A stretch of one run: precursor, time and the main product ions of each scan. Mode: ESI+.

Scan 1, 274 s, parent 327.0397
- tall: 250.9360
- medium: 175.0154 253.2112 267.1150 269.2395 309.2192
- short: 133.0612 165.0729 283.0456 297.0778 310.2736

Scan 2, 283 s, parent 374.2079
- tall: 304.0620 356.1855 357.0285
- medium: 286.1017
- short: 274.0790

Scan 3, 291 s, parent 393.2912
- tall: 148.9999 149.9672 151.0425 155.0003 167.0647 263.1587 279.2834 280.1416 281.1534 291.0770 307.9344 333.0138 335.2245 337.0553 375.1562 376.1504
- medium: 139.0682 168.0634 195.0913 243.2804 262.2124 264.0150 283.1118 288.8685 317.1503 319.1794 320.0588 330.6778 349.1273 350.0172 350.8505 357.3663 361.2017 363.0924 363.9665 365.3154

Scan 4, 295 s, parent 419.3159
- tall: 127.0824 275.0819 293.1900
- medium: 149.0074 359.0097 360.0977 401.1759 402.0685
- short: 261.1209 335.0314 361.1254 387.1674

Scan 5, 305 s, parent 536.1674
- tall: 149.0448 281.0510 299.0616 344.9764 415.0367
- medium: 167.0554 221.0844 223.0635 239.0945 326.9649 341.0178 359.0279

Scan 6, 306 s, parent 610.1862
- tall: 221.0841 285.0094 299.0611 355.0697
- medium: 149.0447 239.0945 281.0506 400.9842 415.0354 418.9941
- short: 167.0550 344.9749

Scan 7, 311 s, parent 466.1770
- tall: 448.1150 449.1291
- medium: 320.0985 381.1768 405.8615 407.0303 410.1830 421.7239
- short: 291.1844 346.9942 392.3934 394.1593 409.0322 434.3980 449.7666

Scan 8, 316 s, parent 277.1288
- tall: 179.1266 203.1267 247.2227 259.1626
- medium: 157.0231 165.1063 173.0967 191.0318 214.0143 221.0533 230.9369 233.0803 235.0860 241.2262 245.0968 249.1526 260.1717
- short: 129.0383 147.1547 149.0860 160.9201 201.0417 201.9526 219.2256

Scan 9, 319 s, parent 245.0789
- tall: 171.1309 227.1126
- medium: 115.0844 133.0939 136.9464 160.0400 175.0411 185.1692 185.8579 187.1752 189.0249 200.0531 203.2025 209.1151 213.1565 215.0633 217.2568
- short: 119.1560 119.9987 129.0503 139.1830 161.1085 168.9784 183.0882 191.0500 211.0210 228.0153

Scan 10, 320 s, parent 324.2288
- tall: 212.1226 227.0994 254.0645 264.0422 306.2645 307.3111
- medium: 99.0929 184.1941 186.0688 190.1820 205.1652 210.1370 233.0384 239.0419 256.2521 265.0897 265.9929 279.3175 280.1711 282.1203 289.1852 290.0088 292.1219 296.2621
- short: 142.1266 155.0084 176.1688 208.0553 241.2421 243.1672 270.2489 280.9943

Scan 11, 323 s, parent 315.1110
- tall: 117.0973 179.1029 187.0446 193.1308 203.0101 212.2188 241.2506 255.0338 269.2183 270.9870 283.8742 285.1394 297.2363 298.2400
- medium: 91.0402 121.1106 123.0088 144.9710 157.1208 158.2051 172.1224 183.1364 191.0064 198.0486 217.1548 218.8219 227.1922 230.0879 237.0882 252.2591 257.1164 259.1447 267.2474 272.0056 279.0652 287.1632

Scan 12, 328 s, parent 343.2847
- tall: 231.1418 240.2473 243.0728 297.2813 311.1804 325.2195
- medium: 119.0847 125.0505 142.9632 163.0826 179.1567 192.9969 207.9822 211.1111 223.2520 225.1836 228.2721 241.0891 255.0728 265.1175 267.3179 269.1357 270.1389 273.0671 283.1447 326.1780
- short: 180.0356 223.9288 227.0808 254.2344 258.0393 261.2576 274.0630 285.0394 301.2505 302.0718

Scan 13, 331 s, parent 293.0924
- tall: 262.0378 275.1270
- medium: 249.1565 261.1176 276.1118
- short: 149.0598 233.0776 257.2885

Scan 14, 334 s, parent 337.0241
- tall: 319.2571
- medium: 83.0504 141.0729 163.0765 175.1185 179.0806 185.1071 238.9526 241.1247 249.0905 255.1351 277.1622 279.3369 293.2061 301.2641 309.2485 318.2151 320.2270
- short: 86.9920 159.0717 174.1567 198.1564 217.1836 221.1769 225.0612 227.1054 231.1816 250.1874 252.0320 257.1144 291.2500 307.0313

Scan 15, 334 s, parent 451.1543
- tall: 331.1304 339.0282 377.0914 395.0959
- medium: 117.0102 165.0316 175.0158 231.0784 262.9971 275.0673 313.1199 321.0292 337.0219 338.0273 387.1945 394.0865 433.1532 451.1529
- short: 135.0204 147.0198 147.1154 181.0264 260.9917 261.9970 369.1781

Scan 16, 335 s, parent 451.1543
- tall: 387.2538 395.0825 433.1792
- medium: 394.2283
- short: 393.2324

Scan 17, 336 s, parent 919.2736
- tall: 471.1776
- medium: 831.4921 834.3408 898.2556 901.7207
- short: 635.1096 724.1194 832.6941 833.3984 875.0510

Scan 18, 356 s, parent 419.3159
- tall: 127.1283 275.0438 293.0943 401.2044
- medium: 149.0041 359.1978 375.0116 384.2451 387.2632 402.0454
- short: 71.0798 361.0660 383.0750 389.1559

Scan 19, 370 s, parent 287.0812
- tall: 176.9873 269.2155
- medium: 217.0639 227.0566 231.1869 241.0835 243.2128 245.0303 259.1617
- short: 222.9948 226.2502 229.0190 270.0126

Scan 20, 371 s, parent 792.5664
- tall: 606.6150 607.6255 694.5680 748.8016 774.5674 775.5140
- medium: 272.0894 497.3582 608.4937 614.3185 698.3330 705.3000 706.2241 707.3384 719.9064 733.0225 757.6078 763.2573 765.9568 778.2046 785.5879
- short: 296.1117 408.4040 494.4498 518.1877 622.4701 649.0913 717.9919 732.2271 734.6838 739.4922 749.4930 761.8403 773.4657 790.1965

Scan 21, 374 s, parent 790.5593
- tall: 605.6453
- medium: 692.5175
- short: 703.5566 705.6036 772.4574

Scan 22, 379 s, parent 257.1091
- tall: 197.0906 239.1269 241.0273
- medium: 159.1074 167.1312 173.1487 183.1643 201.0518 211.1130 213.1430 221.1857 225.1686 229.0799 240.2362
- short: 134.9589 139.0486 147.0288 161.0526 165.1445 175.1667 185.0914 191.0439 193.1505 195.1969 199.1757 237.0161

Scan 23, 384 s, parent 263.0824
- tall: 245.1431
- medium: 189.1396 203.1634 205.1139 207.1602 217.2311 219.1002 227.1489 231.2022 232.8019 235.1920 246.1247
- short: 105.0262 133.0925 149.1274 159.0827 173.2185 179.1503 181.1377 193.2201 204.0652 221.2289

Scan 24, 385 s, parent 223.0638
- tall: 105.0337 207.0322 209.0114 223.0638
- short: 117.0698 145.0646 164.9576 205.1014 210.9899

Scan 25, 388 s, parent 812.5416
- tall: 207.9684 605.6309 627.5659 714.5481 725.6071
- medium: 707.3983 727.2305 766.7550 794.3918 795.5902
- short: 454.4956 656.5733 662.5522 781.7787

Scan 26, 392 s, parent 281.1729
- tall: 249.1231 263.1246
- medium: 105.1103 153.0766 171.1467 182.1938 222.8929 235.1914 237.1530 239.1416 245.1561 253.2255 264.2223
- short: 139.1526 159.1993 165.1020 169.0624 209.0154

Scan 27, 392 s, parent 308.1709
- tall: 224.9793 238.0799 247.0724 266.9892
- medium: 105.0333 152.1072 173.0489 238.1543 249.0781 290.1748
- short: 101.0594 138.0401 222.9706

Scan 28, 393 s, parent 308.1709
- tall: 238.0717 247.0145 290.2162
- medium: 99.0528 226.1666 233.0634 266.9550 272.1901 291.1452
- short: 150.0321 187.9881 203.9513 250.0020 276.1475

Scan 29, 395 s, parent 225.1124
- tall: 153.0768 189.1495 207.1349 209.0045
- medium: 97.1303 109.1382 165.1457 179.1795 208.1607
- short: 105.0224 107.1418 123.1144 125.1444 147.0856 151.0741 193.2090

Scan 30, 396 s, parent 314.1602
- tall: 225.0371 296.1989 297.0580
- medium: 206.0113
- short: 202.1320 204.9987 239.1660 240.0626 268.2353

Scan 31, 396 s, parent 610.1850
- tall: 149.0447 221.0842 239.0949 281.0507 285.0094 299.0616 355.0698 400.9836
- medium: 167.0551 225.0433 266.9977 268.9779 344.9768 415.0364 418.9940
- short: 113.0598 572.6182

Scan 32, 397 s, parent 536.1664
- tall: 149.0448 281.0509 299.0616 344.9762 415.0367
- medium: 167.0553 221.0845 223.0637 239.0948 341.0172 359.0286
- short: 113.0601 225.0425 326.9646

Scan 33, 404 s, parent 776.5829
- tall: 591.5974 647.2888 678.6488 733.4905 758.5408
- medium: 184.0080 329.9355 407.2629 417.2761 440.9523 466.4166 588.3820 606.5553 663.2378 695.8925 701.4099 716.1241 717.1741 730.4010 742.6523 746.7594 750.8599 755.7761 760.3339
- short: 295.2399 319.1668 505.0192 545.2240 553.3383 571.1161 573.9449 633.8852 694.1721 714.4061 754.8831 759.3759

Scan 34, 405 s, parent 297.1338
- tall: 279.2457
- medium: 219.1174 237.1362 251.1344 261.2099 265.1422 269.2014 280.1539 281.1013
- short: 239.0554

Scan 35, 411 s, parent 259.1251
- tall: 198.1519 202.9866 227.1458 241.0545 242.1670
- medium: 129.0323 143.1602 144.8503 146.9949 195.7727 199.1230 201.0037 213.0572 214.9940 215.9919 217.2389 229.1823 231.1316
- short: 107.1483 109.0972 156.9814 161.1064 181.1242 184.9970 189.0335 217.9098 223.1518

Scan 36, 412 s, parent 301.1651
- tall: 240.2409 255.2391 283.1753
- medium: 187.0535 191.0390 205.1241 227.0445 238.8601 241.0560 245.0404 256.8690 265.0808 269.2598 273.1471 284.1660 284.9631
- short: 142.0999 206.1802 211.1203 243.0640 259.2625 260.0341 266.1652 289.9996

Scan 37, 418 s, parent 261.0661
- tall: 205.1709 229.0805 233.1447 243.0993
- medium: 112.9258 134.9579 161.1119 163.1169 173.1296 177.1179 183.1459 185.0867 187.0789 189.1239 191.1031 201.1047 203.1925 204.1147 215.1717 219.0536 219.9954 225.2115 231.1844 244.1758
- short: 107.0266 127.1127 133.0799 155.0673 156.8244 171.0900 172.1143 211.2262 220.7884 227.1946 234.0973

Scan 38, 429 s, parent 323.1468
- tall: 305.1724
- medium: 209.0608 210.9254 249.2076 263.1559 267.1129 277.0848 279.0431 287.1826 291.0815 306.1370
- short: 206.0107 237.1867 265.1260 281.0584 281.9658 294.9717

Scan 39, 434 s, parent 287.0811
- tall: 177.0660 269.2402
- medium: 227.1678 241.2413 259.1330 270.1423
- short: 229.1390 231.1230

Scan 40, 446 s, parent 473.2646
- tall: 388.0804 415.2490 429.2847 431.9987 455.1858 456.2775 464.9388
- medium: 148.1098 171.1861 193.1088 209.2031 258.1275 267.3035 281.0308 302.0493 303.1722 315.9101 343.1301 347.7514 359.8968 361.3976 368.1441 376.3677 388.8783 397.0078 399.3108 402.2977 413.2887 414.0953 417.3214 425.1640 428.2859 431.0425 437.2032 439.4989 441.9574

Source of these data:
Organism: Homo sapiens
Instrument: LTQ Orbitrap Velos
Preparation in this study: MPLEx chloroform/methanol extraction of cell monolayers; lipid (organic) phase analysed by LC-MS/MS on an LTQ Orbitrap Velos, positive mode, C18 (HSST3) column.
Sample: treatment: mock infection; time: 12 h; extract: MPLEx chloroform/methanol, organic phase (lipids); method: lipidomics LC-MS/MS, positive mode, C18 column, LTQ Orbitrap Velos; strain: Calu-3; material: cultured lung cells, lipid extract
Project: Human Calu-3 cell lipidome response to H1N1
